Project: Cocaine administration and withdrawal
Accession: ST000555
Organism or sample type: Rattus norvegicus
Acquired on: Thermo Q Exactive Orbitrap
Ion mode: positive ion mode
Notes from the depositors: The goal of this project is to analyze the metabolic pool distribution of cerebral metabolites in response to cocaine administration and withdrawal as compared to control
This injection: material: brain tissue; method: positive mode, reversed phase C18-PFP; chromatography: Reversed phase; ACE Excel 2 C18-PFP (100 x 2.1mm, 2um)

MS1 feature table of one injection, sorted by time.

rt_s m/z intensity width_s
32 146.2 8.6e5 4
32 136.9 1.1e6 4
32 138.9 5.2e5 3
32 178.9 2.2e5 4
33 220.8 4.3e5 4
33 119.1 3.3e5 4
33 122.9 7.7e6 4
33 105.1 1.6e6 4
33 166.9 5.3e5 4
33 164.9 5.2e5 4
33 219.9 4.1e5 3
33 138.1 2.9e5 4
33 121.0 2.1e5 3
33 234.8 1.9e5 3
34 150.9 3.7e6 4
34 218.8 1.5e6 4
34 133.0 4.5e5 4
34 103.3 3.8e5 4
34 166.2 3.2e5 3
34 232.8 2.5e5 3
34 234.0 1.5e5 4
35 147.2 3.5e6 2
36 185.1 2.5e5 3
37 578.8 1.5e5 2
37 168.9 5.4e5 3
37 191.0 5.1e5 2
37 107.1 5.0e5 3
37 207.0 3.1e5 2
37 274.9 2.7e5 2
37 258.9 2.2e5 2
37 342.8 2.0e5 2
37 290.9 2.0e5 2
37 326.8 1.8e5 2
37 358.8 1.7e5 2
37 510.7 1.7e5 2
37 494.8 1.5e5 2
37 426.8 1.5e5 2
37 194.1 3.7e5 3
37 178.2 1.6e5 3
38 213.2 4.8e5 1
38 197.2 2.5e5 1
38 84.2 2.5e5 1
38 175.2 9.0e6 1
38 156.2 1.8e6 2
38 266.2 2.5e5 2
38 164.1 1.5e5 1
38 104.2 2.1e7 1
38 224.2 4.7e5 1
38 151.1 4.0e5 2
38 170.2 3.6e5 2
38 243.0 1.9e5 4
38 318.2 1.7e5 2
39 134.2 2.5e5 2
39 215.1 2.4e5 2
39 133.2 1.6e5 2
39 90.1 1.7e7 2
39 184.1 1.5e6 2
39 216.1 4.5e5 2
39 178.9 3.0e5 1
40 277.0 6.5e5 1
40 270.0 3.6e5 2
40 209.0 2.0e5 2
40 258.1 4.4e6 2
40 162.2 4.1e6 2
40 120.1 2.4e6 2
40 294.8 3.4e5 2
40 132.2 2.7e5 2
40 299.9 1.6e5 2
40 148.1 1.7e7 2
40 198.1 8.5e5 3
40 334.7 6.9e5 3
40 306.9 2.1e5 3
40 291.2 2.0e5 2
41 121.2 6.2e5 2
41 327.7 3.7e5 3
41 207.8 2.4e5 2
41 265.1 1.5e5 2
41 252.1 4.0e5 2
41 169.2 3.9e5 3
41 248.1 1.7e5 2
41 241.0 1.5e5 2
42 166.1 1.9e6 3
42 278.9 6.1e5 2
42 170.1 3.8e5 3
42 285.2 1.9e5 3
42 285.9 9.8e5 2
42 118.2 6.9e5 2
42 205.2 3.5e5 3
42 440.8 7.0e5 2
42 99.1 2.2e5 2
43 146.2 6.7e5 2
43 310.1 6.2e5 2
43 782.7 6.1e5 2
43 191.0 5.1e5 2
43 282.1 3.9e5 2
43 127.2 3.7e5 2
43 173.1 2.9e5 2
43 514.9 2.6e5 2
43 222.1 2.5e5 5
43 93.1 1.7e7 6
43 111.0 1.6e6 5
43 684.8 1.3e6 2
43 360.0 7.1e5 3
43 153.0 5.1e5 3
43 701.7 4.2e5 3
43 684.1 2.5e5 4
43 175.2 2.0e5 2
43 324.9 1.8e5 2
43 666.7 1.6e5 3
43 185.0 2.7e6 2
43 104.1 1.8e6 1
43 110.2 1.6e6 7
43 124.9 1.0e6 6
43 157.1 9.0e5 2
43 701.9 3.5e5 3
44 203.2 1.6e6 2
44 207.8 6.6e5 2
44 457.9 5.8e5 2
44 162.1 5.2e5 2
45 116.1 3.7e7 2
45 230.9 3.3e6 2
45 207.2 4.5e5 1
45 175.9 3.3e5 2
46 190.2 1.6e5 2
47 272.0 1.2e6 2
47 508.9 5.1e5 2
47 525.7 2.2e5 2
48 198.1 3.7e5 4
48 758.8 2.8e5 3
49 175.1 2.2e6 2
49 521.9 1.2e6 3
49 486.7 2.9e5 2
49 504.7 3.4e5 2
50 168.1 3.0e5 2
50 306.1 1.8e5 2
50 176.2 1.0e6 2
51 255.1 2.6e6 2
52 150.1 1.3e6 2
53 102.2 1.9e5 12
53 683.9 8.3e5 2
53 666.8 8.1e5 2
53 228.1 3.6e5 2
54 278.1 8.1e5 2
54 160.2 3.6e5 2
54 219.2 1.6e5 2
55 136.1 2.1e5 2
56 174.1 7.4e5 2
56 666.9 3.6e5 2
56 130.7 1.7e5 1
57 784.0 1.2e6 2
57 207.0 1.7e5 2
57 118.1 3.7e7 2
57 234.9 2.0e6 2
57 177.9 2.5e5 3
58 234.2 3.1e5 2
58 146.1 9.9e5 2
58 244.0 6.3e5 2
58 487.0 2.0e5 2
61 130.2 9.9e5 2
61 845.3 1.8e5 4
61 113.1 5.4e5 2
61 104.2 3.0e5 2
61 217.2 2.5e5 2
61 828.1 1.9e5 3
62 189.2 2.4e5 2
62 245.1 2.3e5 2
62 324.0 2.5e5 2
63 846.0 1.0e6 4
63 828.9 8.8e5 4
64 256.1 1.5e5 2
64 170.1 9.4e6 2
64 998.0 3.4e5 2
65 91.2 2.1e5 3
65 130.1 2.7e5 2
66 169.1 1.4e6 2
66 336.9 5.7e5 2
66 176.1 2.6e5 2
66 124.1 1.2e6 2
66 503.9 1.7e5 2
66 153.1 2.4e7 2
66 488.5 1.6e5 1
67 150.1 1.1e7 2
67 198.1 2.1e6 2
67 301.7 1.7e5 1
67 102.2 2.7e5 10
68 990.9 3.8e5 4
68 297.7 2.0e5 1
68 345.8 1.7e5 1
68 280.1 5.4e6 2
68 149.0 1.4e6 1
68 166.0 1.1e6 2
68 247.2 3.9e5 2
68 131.2 2.0e5 2
69 137.1 1.6e6 2
69 123.1 2.5e5 2
69 230.1 2.0e5 2
69 114.2 6.2e5 2
70 93.1 1.0e6 3
73 282.2 3.3e5 2
73 657.9 2.1e5 2
73 675.2 2.0e5 2
74 739.0 3.3e5 3
74 747.8 3.3e5 2
74 756.3 2.5e5 3
74 829.2 1.6e5 3
74 316.1 4.0e5 1
74 837.8 2.0e5 3
74 346.2 1.7e5 2
75 820.0 3.2e5 3
75 837.1 2.4e5 2
75 900.9 2.0e5 3
75 909.5 1.8e5 2
75 901.2 3.3e5 3
75 918.3 1.5e5 2
76 202.2 2.9e5 2
76 153.1 1.6e6 2
76 259.1 8.5e5 2
76 312.1 4.9e5 3
76 124.2 4.2e5 3
76 304.8 1.7e5 2
76 107.1 2.9e5 2
76 348.1 2.0e5 2
76 139.0 2.0e5 4
76 391.0 1.6e5 2
77 130.1 5.0e5 3
77 330.7 1.6e5 1
77 332.0 1.6e5 4
77 225.1 5.8e6 2
77 241.1 3.8e5 5
77 223.1 3.4e5 2
77 353.7 1.6e5 2
77 368.9 1.6e5 2
77 162.1 1.7e5 3
78 288.8 1.9e5 2
78 222.2 1.7e5 3
79 233.2 3.9e5 2
79 374.1 2.3e5 2
79 190.1 2.0e5 2
79 673.6 1.9e5 2
79 375.0 1.8e5 2
79 186.1 6.2e6 2
79 429.8 8.8e5 2
79 488.7 4.6e5 2
79 429.0 2.1e5 2
80 425.8 5.0e5 2
80 370.9 1.9e5 2
80 182.1 4.1e6 2
80 245.1 1.2e6 2
81 326.2 1.6e5 2
82 196.1 5.9e5 2
82 174.2 1.5e5 2
82 119.1 4.6e5 2
82 136.1 2.2e5 2
82 238.1 9.3e5 2
83 245.2 1.9e5 2
83 181.2 1.9e5 3
84 386.0 2.9e5 2
84 346.0 3.6e5 2
84 164.2 1.9e5 2
84 260.2 1.8e5 2
84 145.1 7.4e5 17
85 152.1 2.1e5 2
85 135.1 2.1e5 2
86 268.2 2.6e5 2
86 262.8 2.9e6 2
86 86.2 4.1e5 2
86 192.0 1.8e5 2
87 132.2 4.8e7 2
87 252.2 4.5e5 2
87 537.9 4.0e5 2
87 276.0 3.1e5 3
87 262.1 3.0e5 2
89 284.1 1.1e6 2
89 551.8 6.9e5 2
89 536.8 2.1e6 2
89 269.0 1.9e6 2
89 402.8 1.6e6 2
89 551.2 1.9e5 2
90 135.1 2.3e7 2
90 399.8 1.9e6 2
90 399.1 5.1e5 2
90 265.9 1.0e6 2
90 86.2 4.1e5 2
90 262.9 1.8e6 2
90 262.1 4.5e5 2
91 132.2 6.3e7 2
91 263.9 2.4e5 3
91 375.1 2.0e5 1
91 191.9 1.9e5 2
93 159.1 3.7e5 2
94 126.1 2.3e5 2
95 194.1 2.8e5 2
95 212.1 1.9e5 2
95 294.1 5.4e6 2
96 180.1 6.9e5 1
97 371.1 5.1e5 2
97 288.1 2.3e5 2
97 285.0 3.4e5 2
97 145.1 4.1e5 20
98 162.0 1.7e5 2
99 183.1 2.4e5 2
100 198.1 2.9e5 2
100 285.0 2.6e5 2
103 209.1 8.8e6 2
103 416.9 3.0e5 2
103 298.0 2.1e5 2
105 282.9 1.6e5 2
108 290.1 1.5e5 2
110 413.9 2.3e5 2
110 239.1 1.9e5 2
110 174.2 2.1e7 2
110 347.0 6.3e5 2
110 360.1 2.2e5 2
110 346.1 1.8e5 2
111 173.4 1.1e6 2
111 338.9 4.2e5 2
111 247.2 2.8e5 2
112 166.1 4.3e7 2
112 330.8 2.3e6 2
112 120.2 4.1e5 2
112 441.7 1.6e5 2
113 198.1 3.8e6 2
113 362.7 2.4e5 2
113 225.1 1.6e5 2
115 328.1 3.1e6 2
115 360.1 1.7e5 2
117 520.0 3.6e5 2
117 196.1 3.1e5 2
117 269.0 3.1e5 1
119 133.1 1.8e5 2
119 249.2 6.1e5 9
120 220.1 4.2e6 2
120 438.7 2.1e5 1
120 460.9 1.7e5 2
121 384.1 1.2e6 2
121 451.6 2.9e5 2
122 358.0 1.6e6 2
122 374.9 9.8e5 2
122 714.9 5.0e5 2
122 374.2 1.9e5 2
123 316.2 1.8e5 2
123 386.1 1.6e5 2
124 189.2 1.6e5 2
124 418.0 2.9e5 3
124 419.9 1.5e5 2
126 438.9 2.9e5 2
127 469.4 1.2e6 2
127 375.8 3.8e5 2
127 626.0 3.0e5 4
128 625.4 7.3e5 2
128 403.2 1.9e5 2
128 357.9 1.9e5 2
128 162.1 1.7e5 2
129 316.2 3.5e5 2
131 367.1 1.1e6 2
131 210.1 1.6e7 1
131 419.0 9.0e5 1
131 404.9 6.4e5 1
131 418.3 3.0e5 1
131 404.3 1.9e5 2
132 196.1 1.5e6 2
132 209.2 1.4e6 2
132 413.4 1.7e5 3
132 413.9 8.4e5 1
132 399.9 4.9e5 1
132 397.9 1.5e5 2
133 205.1 3.6e7 2
133 408.9 3.5e6 1
133 301.3 4.3e5 2
133 188.1 4.0e5 2
133 817.3 2.3e5 2
133 816.5 2.2e5 1
133 288.3 2.3e5 2
133 707.1 1.6e5 2
137 464.8 3.3e5 2
137 696.6 1.8e5 2
137 316.2 1.6e5 2
138 301.3 1.1e6 2
138 459.6 2.5e5 2
138 612.3 1.7e5 3
139 253.3 1.6e5 4
141 130.2 3.3e6 2
143 146.1 1.5e5 2
146 626.1 2.2e5 2
146 206.1 2.1e5 2
147 114.2 3.4e5 2
147 300.1 3.4e5 2
147 261.2 1.8e5 2
148 314.1 1.6e5 2
148 596.2 2.5e5 2
148 227.2 2.4e5 19
148 359.4 1.9e5 2
149 571.3 1.9e5 2
150 440.3 1.8e5 2
151 469.6 4.4e5 2
151 703.5 3.0e5 2
151 198.1 2.3e5 2
151 197.1 6.9e5 2
152 170.2 2.0e6 2
152 186.1 1.8e6 2
